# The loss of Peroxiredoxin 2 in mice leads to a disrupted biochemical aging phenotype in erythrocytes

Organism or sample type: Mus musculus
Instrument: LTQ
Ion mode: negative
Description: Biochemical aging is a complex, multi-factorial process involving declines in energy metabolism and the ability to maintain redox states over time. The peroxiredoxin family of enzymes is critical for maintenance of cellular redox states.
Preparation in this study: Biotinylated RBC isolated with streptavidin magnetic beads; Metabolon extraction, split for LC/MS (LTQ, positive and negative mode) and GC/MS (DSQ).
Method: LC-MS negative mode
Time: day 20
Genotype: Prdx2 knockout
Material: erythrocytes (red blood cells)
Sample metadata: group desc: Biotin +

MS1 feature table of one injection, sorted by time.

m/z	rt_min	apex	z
374.6	5.13	2.1e3	-
834.1	5.13	1.9e3	1
435.4	5.13	1.6e3	-
847.3	5.13	1.5e3	-
519.0	5.13	9.4e2	-
357.2	5.13	6.1e3	-
409.4	5.13	2.0e3	-
517.2	5.13	1.5e3	-
659.9	5.13	9.8e2	-
263.2	5.14	6.9e3	-
273.2	5.14	4.5e3	-
302.3	5.14	2.6e3	-
712.3	5.14	2.5e3	1
541.4	5.14	1.7e3	-
553.4	5.14	1.4e3	-
540.3	5.14	1.3e3	-
389.3	5.15	6.2e3	-
392.3	5.15	2.7e3	-
421.4	5.15	1.9e3	-
549.0	5.15	1.7e3	-
796.7	5.15	1.6e3	-
702.1	5.15	1.5e3	-
730.4	5.15	1.1e3	-
390.2	5.15	3.6e3	-
412.5	5.15	3.2e3	-
501.2	5.15	1.9e3	-
523.9	5.15	1.3e3	-
467.1	5.15	1.2e3	-
432.2	5.16	3.0e3	-
428.5	5.16	2.5e3	-
502.3	5.16	1.6e3	-
836.0	5.16	1.1e3	-
790.7	5.16	9.6e2	-
593.9	5.16	9.4e2	-
362.9	5.17	8.0e3	-
424.4	5.17	4.5e3	-
658.3	5.17	3.1e3	-
324.4	5.17	2.7e3	-
660.3	5.17	1.6e3	-
454.2	5.17	1.6e3	-
503.1	5.17	1.5e3	-
761.5	5.17	1.4e3	-
438.4	5.17	1.4e3	-
443.1	5.17	1.3e3	-
444.4	5.17	1.1e3	-
547.4	5.17	1.1e3	-
751.3	5.17	1.1e3	-
734.2	5.17	9.4e2	-
291.2	5.17	1.1e4	-
265.4	5.17	9.6e3	-
427.5	5.17	4.0e3	-
473.5	5.17	2.4e3	-
493.6	5.17	2.3e3	-
644.3	5.17	2.1e3	-
475.8	5.17	1.8e3	-
410.5	5.17	1.7e3	-
763.6	5.17	1.7e3	-
492.2	5.17	1.5e3	-
758.4	5.17	1.3e3	-
355.3	5.18	7.0e3	-
288.2	5.18	4.3e3	-
413.0	5.18	4.2e3	-
372.1	5.18	3.1e3	-
756.2	5.18	3.1e3	-
488.6	5.18	2.6e3	-
868.2	5.18	1.5e3	-
732.0	5.18	1.2e3	-
506.6	5.18	1.1e3	-
358.2	5.19	2.5e3	-
656.2	5.19	1.9e3	-
478.7	5.19	1.8e3	-
714.3	5.19	1.4e3	-
305.3	5.20	1.2e4	1
443.4	5.20	4.5e3	-
462.7	5.20	4.4e3	-
460.3	5.20	3.9e3	-
234.3	5.20	2.6e3	-
580.1	5.20	2.4e3	-
466.1	5.20	2.1e3	-
481.9	5.20	1.6e3	-
737.5	5.20	1.1e3	-
878.0	5.20	9.6e2	-
320.4	5.20	1.2e4	-
440.4	5.20	2.7e3	-
457.2	5.20	2.4e3	-
471.3	5.20	2.2e3	-
546.2	5.20	1.4e3	-
584.0	5.20	1.3e3	-
640.6	5.20	1.2e3	-
221.3	5.21	7.7e3	-
413.3	5.21	5.3e3	-
220.3	5.21	4.5e3	-
280.5	5.21	3.3e3	-
160.2	5.21	3.1e3	-
232.1	5.21	2.7e3	-
459.5	5.21	2.7e3	-
435.0	5.21	2.4e3	-
260.3	5.21	1.7e3	-
723.5	5.21	1.6e3	-
493.0	5.21	1.3e3	-
548.4	5.21	1.2e3	-
385.0	5.22	1.1e4	1
264.3	5.22	5.7e3	-
414.5	5.22	5.2e3	-
424.5	5.22	4.2e3	-
259.2	5.22	3.5e3	-
252.3	5.22	2.9e3	-
428.1	5.22	2.5e3	-
396.2	5.22	2.3e3	-
505.7	5.22	2.2e3	-
557.3	5.22	2.2e3	-
543.3	5.22	1.7e3	-
510.6	5.22	1.4e3	-
849.0	5.22	1.2e3	-
393.2	5.23	5.4e3	-
477.9	5.23	5.2e3	-
196.2	5.23	2.5e3	-
202.2	5.23	2.2e3	-
824.7	5.23	1.2e3	-
620.6	5.23	1.1e3	-
235.3	5.23	9.7e3	-
315.3	5.23	9.4e3	-
360.2	5.23	4.6e3	-
178.2	5.23	3.8e3	-
569.2	5.23	3.7e3	-
489.6	5.23	3.7e3	-
434.3	5.23	3.6e3	-
370.4	5.23	3.5e3	-
366.6	5.23	3.5e3	-
170.2	5.23	3.5e3	-
653.7	5.23	3.0e3	-
515.3	5.23	2.7e3	-
516.5	5.23	2.7e3	-
514.4	5.23	2.1e3	-
322.4	5.24	1.1e4	-
268.6	5.24	9.7e3	-
270.4	5.24	9.7e3	-
369.3	5.24	7.5e3	-
511.3	5.24	5.4e3	-
425.3	5.24	4.7e3	-
443.0	5.24	4.6e3	-
438.2	5.24	4.4e3	-
470.5	5.24	4.0e3	-
570.1	5.24	3.9e3	-
448.6	5.24	3.8e3	-
118.2	5.24	3.4e3	-
376.1	5.24	3.0e3	-
847.8	5.24	2.8e3	-
568.3	5.24	2.5e3	-
771.4	5.24	2.1e3	-
650.1	5.24	1.8e3	-
561.5	5.24	1.6e3	-
696.4	5.24	1.6e3	1
686.4	5.24	1.2e3	-
289.2	5.25	1.1e4	-
760.4	5.25	7.5e3	-
174.3	5.25	6.1e3	-
467.5	5.25	5.5e3	1
374.3	5.25	5.3e3	-
155.2	5.25	5.3e3	-
375.2	5.25	5.2e3	-
791.4	5.25	4.8e3	-
486.4	5.25	4.8e3	-
480.2	5.25	3.6e3	-
482.4	5.25	2.5e3	-
422.3	5.25	2.0e3	-
495.6	5.25	1.9e3	-
859.7	5.25	1.6e3	-
693.8	5.25	1.6e3	-
823.5	5.25	1.3e3	-
612.5	5.25	1.3e3	-
417.2	5.25	8.9e3	-
443.6	5.25	6.9e3	-
431.3	5.25	4.5e3	-
433.2	5.25	4.2e3	-
408.6	5.25	3.6e3	-
507.5	5.25	2.8e3	-
581.1	5.25	2.6e3	-
218.2	5.25	2.5e3	-
499.4	5.25	2.5e3	-
435.6	5.25	1.8e3	-
846.2	5.25	1.8e3	-
746.3	5.25	1.8e3	-
555.7	5.25	1.8e3	-
844.4	5.25	1.4e3	-
418.2	5.26	9.1e3	-
141.1	5.26	6.7e3	-
792.1	5.26	5.4e3	-
648.6	5.26	3.9e3	-
435.1	5.26	3.3e3	-
490.6	5.26	3.3e3	-
469.3	5.26	3.0e3	-
519.5	5.26	2.6e3	-
583.5	5.26	2.0e3	-
204.2	5.26	1.9e3	-
774.3	5.26	1.8e3	-
534.6	5.26	1.7e3	-
642.2	5.26	1.5e3	-
680.2	5.26	1.4e3	-
502.9	5.26	1.2e3	-
730.3	5.27	9.4e3	-
256.4	5.27	9.2e3	-
144.3	5.27	6.2e3	-
282.3	5.27	5.8e3	-
744.3	5.27	4.9e3	1
180.2	5.27	4.0e3	-
348.3	5.27	3.5e3	-
874.7	5.27	1.8e3	-
528.3	5.27	1.6e3	-
307.2	5.28	1.0e4	-
340.4	5.28	7.2e3	-
287.3	5.28	7.1e3	-
237.3	5.28	6.6e3	-
208.2	5.28	6.2e3	-
292.3	5.28	5.9e3	-
363.2	5.28	5.3e3	-
308.2	5.28	4.5e3	-
847.1	5.28	2.3e3	-
490.3	5.28	2.1e3	-
595.4	5.28	1.9e3	-
286.3	5.28	1.2e4	-
901.7	5.28	1.1e4	-
529.1	5.28	9.9e3	-
557.0	5.28	9.2e3	-
833.7	5.28	8.4e3	1
478.8	5.28	7.9e3	-
377.1	5.28	7.2e3	-
536.3	5.28	7.0e3	1
177.2	5.28	6.8e3	-
244.2	5.28	6.7e3	-
132.3	5.28	6.3e3	-
857.5	5.28	6.3e3	1
120.2	5.28	5.8e3	-
479.6	5.28	4.4e3	-
128.2	5.28	4.4e3	-
790.6	5.28	4.1e3	-
545.1	5.28	4.1e3	-
571.8	5.28	3.5e3	-
142.3	5.28	3.0e3	-
776.0	5.29	1.2e4	-
819.3	5.29	1.1e4	-
419.7	5.29	1.1e4	-
248.4	5.29	1.1e4	-
361.2	5.29	9.4e3	-
451.4	5.29	9.3e3	-
371.3	5.29	9.3e3	-
848.2	5.29	9.2e3	-
127.2	5.29	8.2e3	-
793.6	5.29	7.1e3	-
530.2	5.29	6.8e3	-
126.2	5.29	6.4e3	-
509.6	5.29	6.3e3	-
621.9	5.29	6.2e3	-
430.2	5.29	6.1e3	-
736.8	5.29	5.4e3	-
246.2	5.29	3.5e3	-
848.9	5.30	1.1e4	-
487.1	5.30	9.5e3	-
394.8	5.30	8.6e3	-
349.2	5.30	7.9e3	-
521.4	5.30	7.3e3	-
634.1	5.30	6.4e3	-
750.6	5.30	5.7e3	-
463.1	5.30	5.7e3	-
577.5	5.30	5.6e3	-
245.2	5.30	5.6e3	-
130.3	5.30	5.5e3	-
500.2	5.30	4.9e3	-
874.3	5.30	4.8e3	-
231.1	5.30	4.7e3	-
613.7	5.30	4.5e3	-
721.6	5.30	4.3e3	-
809.3	5.30	2.8e3	-
608.9	5.30	2.7e3	-
769.6	5.30	2.5e3	-
582.3	5.30	1.9e3	-
520.5	5.30	1.8e3	-
678.4	5.30	1.6e3	-
448.7	5.30	8.3e3	-
476.6	5.30	6.6e3	-
434.0	5.30	6.6e3	-
501.2	5.30	6.1e3	-
837.1	5.30	3.1e3	-
779.6	5.30	2.6e3	-
375.0	5.31	1.0e4	-
437.4	5.31	6.4e3	-
722.4	5.31	6.2e3	-
382.5	5.31	5.2e3	-
388.5	5.32	1.1e4	-
389.3	5.32	9.9e3	-
342.4	5.32	6.2e3	-
442.1	5.32	5.0e3	-
432.2	5.32	5.0e3	-
433.3	5.32	4.3e3	-
232.2	5.32	3.2e3	-
196.2	5.32	1.9e3	-
475.3	5.32	1.2e4	-
320.6	5.32	9.0e3	-
504.9	5.32	7.8e3	-
198.2	5.32	7.6e3	-
365.2	5.32	7.4e3	-
834.3	5.32	6.8e3	-
221.2	5.32	5.5e3	-
370.5	5.32	3.8e3	-
717.5	5.33	1.0e4	-
195.2	5.33	6.2e3	-
396.0	5.33	4.8e3	-
795.3	5.33	3.9e3	-
637.5	5.33	2.2e3	-
108.1	5.34	7.9e3	-
148.2	5.34	7.6e3	-
294.4	5.34	7.1e3	-
541.8	5.34	7.1e3	-
585.5	5.34	6.9e3	-
206.2	5.34	6.6e3	-
552.7	5.34	6.6e3	-
443.9	5.34	6.0e3	-
554.2	5.34	5.9e3	-
744.7	5.34	5.2e3	-
431.1	5.34	5.1e3	-
202.3	5.34	4.7e3	-
586.5	5.34	4.5e3	-
583.5	5.34	4.2e3	-
572.4	5.34	2.9e3	-
388.2	5.34	1.1e4	-
464.4	5.34	1.0e4	-
599.4	5.34	9.2e3	-
203.2	5.34	9.2e3	-
835.4	5.34	8.3e3	-
366.3	5.34	8.1e3	-
521.9	5.34	7.5e3	-
554.6	5.34	7.5e3	-
553.5	5.34	7.1e3	-
465.4	5.34	6.4e3	-
658.2	5.34	5.8e3	-
210.2	5.34	5.5e3	-
542.8	5.34	5.2e3	-
628.5	5.34	4.8e3	-
792.8	5.34	4.7e3	-
861.8	5.34	3.5e3	-
435.4	5.34	3.1e3	-
296.4	5.35	1.2e4	-
383.3	5.35	9.7e3	-
466.2	5.35	8.4e3	-
479.5	5.35	7.7e3	-
230.2	5.35	7.5e3	-
540.2	5.35	6.6e3	1
416.3	5.35	6.2e3	-
570.5	5.35	5.8e3	-
247.3	5.35	5.7e3	-
264.2	5.35	5.4e3	-
290.2	5.35	5.1e3	-
807.8	5.35	4.5e3	-
578.2	5.35	4.4e3	-
606.4	5.35	3.5e3	1
575.6	5.35	2.7e3	-
616.2	5.35	1.8e3	-
440.4	5.36	1.0e4	-
501.3	5.36	1.0e4	-
523.1	5.36	8.3e3	-
363.0	5.36	7.8e3	-
125.2	5.36	7.7e3	-
834.8	5.36	7.6e3	-
130.2	5.36	6.7e3	-
192.2	5.36	5.5e3	-
463.2	5.36	3.8e3	-
624.9	5.36	3.6e3	-
618.5	5.36	3.1e3	-
359.5	5.36	1.1e4	-
555.4	5.36	9.0e3	-
653.3	5.36	6.5e3	-
674.5	5.36	5.0e3	-
220.3	5.36	4.8e3	-
557.4	5.36	4.4e3	-
523.5	5.36	3.8e3	-
588.5	5.36	3.8e3	-
610.5	5.36	3.8e3	-
857.1	5.36	3.7e3	-
661.3	5.36	3.3e3	-
730.3	5.36	3.1e3	-
810.5	5.36	2.9e3	-
392.4	5.37	8.7e3	-
413.3	5.37	8.5e3	-
376.4	5.37	6.6e3	-
363.4	5.37	6.3e3	-
526.3	5.37	3.7e3	-
516.3	5.37	3.6e3	-
622.5	5.37	3.5e3	-
224.2	5.37	3.3e3	-
548.3	5.37	2.8e3	-
438.3	5.37	7.0e3	-
656.3	5.37	6.3e3	-
385.8	5.37	5.3e3	-
663.2	5.37	4.7e3	-
742.5	5.37	2.0e3	-
323.3	5.38	1.2e4	-
595.2	5.38	6.5e3	1
396.7	5.38	6.2e3	-
525.4	5.38	4.9e3	-
486.3	5.38	4.7e3	-
